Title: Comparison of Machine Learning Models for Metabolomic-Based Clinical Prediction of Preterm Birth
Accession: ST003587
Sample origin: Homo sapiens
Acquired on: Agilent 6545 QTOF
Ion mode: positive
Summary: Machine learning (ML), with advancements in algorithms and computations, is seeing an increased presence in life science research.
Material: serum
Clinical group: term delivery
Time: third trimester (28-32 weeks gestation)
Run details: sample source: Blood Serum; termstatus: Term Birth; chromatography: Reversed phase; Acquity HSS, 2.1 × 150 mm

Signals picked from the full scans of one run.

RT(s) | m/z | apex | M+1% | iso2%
298 | 636.371 | 8.9e2 | 46 | -
298 | 238.143 | 8.2e2 | - | -
298 | 920.539 | 7.8e2 | 80 | -
298 | 435.218 | 6.4e2 | - | -
298 | 628.394 | 5.7e2 | - | -
298 | 638.885 | 5.4e2 | - | -
298 | 976.573 | 6.1e2 | - | -
298 | 750.451 | 5.8e2 | 61 | -
298 | 762.451 | 4.9e2 | - | -
298 | 650.381 | 1.1e3 | 33 | -
298 | 802.480 | 7.4e2 | - | -
298 | 109.064 | 6.6e2 | - | -
298 | 654.380 | 5.7e2 | - | -
299 | 279.181 | 2.5e3 | 14 | -
299 | 140.095 | 1.9e3 | - | -
299 | 572.359 | 1.0e3 | - | -
299 | 566.329 | 6.9e2 | - | -
299 | 694.417 | 5.1e2 | - | -
299 | 465.265 | 2.2e3 | 17 | -
299 | 742.302 | 1.2e3 | 37 | -
299 | 213.146 | 9.6e2 | - | -
299 | 705.412 | 1.7e3 | 85 | -
299 | 815.483 | 6.1e2 | - | -
299 | 683.426 | 6.1e2 | - | -
299 | 935.548 | 5.4e2 | - | -
300 | 165.088 | 1.4e3 | - | -
300 | 179.064 | 2.4e3 | - | -
300 | 761.448 | 1.6e3 | - | -
300 | 639.385 | 6.5e2 | - | -
300 | 231.122 | 1.2e3 | - | -
300 | 683.927 | 5.1e2 | - | -
301 | 691.412 | 8.1e2 | - | -
301 | 712.418 | 5.7e2 | - | -
301 | 814.481 | 1.0e3 | - | -
301 | 175.073 | 1.0e3 | - | -
301 | 817.482 | 8.8e2 | - | -
301 | 760.945 | 1.4e3 | 55 | -
301 | 372.224 | 1.0e3 | - | -
301 | 362.189 | 9.4e2 | - | -
301 | 873.015 | 8.9e2 | - | -
301 | 164.557 | 6.6e2 | - | -
301 | 823.486 | 6.2e2 | - | -
301 | 876.408 | 5.8e2 | - | -
302 | 816.980 | 1.5e3 | - | -
302 | 858.505 | 6.1e2 | 65 | -
302 | 880.515 | 5.1e2 | - | -
302 | 738.959 | 4.9e2 | 101 | -
303 | 235.093 | 1.2e3 | - | -
303 | 153.090 | 8.0e2 | - | -
303 | 925.548 | 6.3e2 | - | -
303 | 255.120 | 2.5e3 | 14 | -
303 | 816.480 | 1.7e3 | - | -
303 | 111.080 | 1.6e3 | - | -
303 | 872.013 | 1.5e3 | 118 | -
303 | 114.091 | 1.5e3 | - | -
303 | 361.182 | 1.1e3 | - | -
303 | 879.019 | 5.4e2 | - | -
303 | 928.048 | 1.3e3 | - | -
303 | 181.084 | 6.1e2 | - | -
303 | 768.453 | 5.1e2 | - | -
304 | 803.478 | 5.4e2 | - | -
304 | 873.514 | 5.4e2 | - | -
304 | 969.568 | 5.2e2 | - | -
304 | 927.548 | 1.6e3 | 70 | -
304 | 219.098 | 8.2e2 | - | -
304 | 767.952 | 5.3e2 | - | -
305 | 271.151 | 2.7e3 | 16 | -
305 | 401.176 | 1.2e3 | - | -
305 | 983.081 | 1.1e3 | 74 | -
305 | 879.521 | 6.4e2 | 75 | -
305 | 934.552 | 6.1e2 | 96 | -
305 | 984.581 | 5.9e2 | - | -
305 | 823.987 | 5.8e2 | 92 | -
305 | 913.544 | 5.4e2 | - | -
305 | 263.086 | 5.1e2 | - | -
305 | 929.049 | 4.9e2 | - | -
305 | 244.107 | 4.9e2 | - | -
305 | 221.114 | 1.5e3 | - | -
305 | 509.291 | 9.1e2 | - | -
305 | 359.166 | 8.4e2 | - | -
305 | 747.438 | 7.0e2 | - | -
305 | 150.090 | 5.8e2 | - | -
305 | 145.070 | 5.4e2 | - | -
305 | 281.098 | 5.2e2 | - | -
306 | 149.551 | 5.0e2 | - | -
306 | 177.088 | 1.5e3 | - | -
306 | 212.059 | 5.9e2 | - | -
306 | 104.043 | 5.3e2 | - | -
306 | 279.083 | 1.1e3 | - | -
306 | 124.557 | 9.8e2 | - | -
306 | 251.184 | 8.9e2 | - | -
306 | 281.173 | 5.9e2 | - | -
307 | 983.582 | 1.5e3 | - | -
307 | 189.088 | 1.4e3 | - | -
307 | 384.203 | 6.8e2 | - | -
307 | 213.146 | 6.8e2 | - | -
307 | 335.137 | 5.2e2 | - | -
307 | 207.062 | 2.3e3 | 17 | -
308 | 232.985 | 2.2e3 | - | -
308 | 267.994 | 8.4e2 | - | -
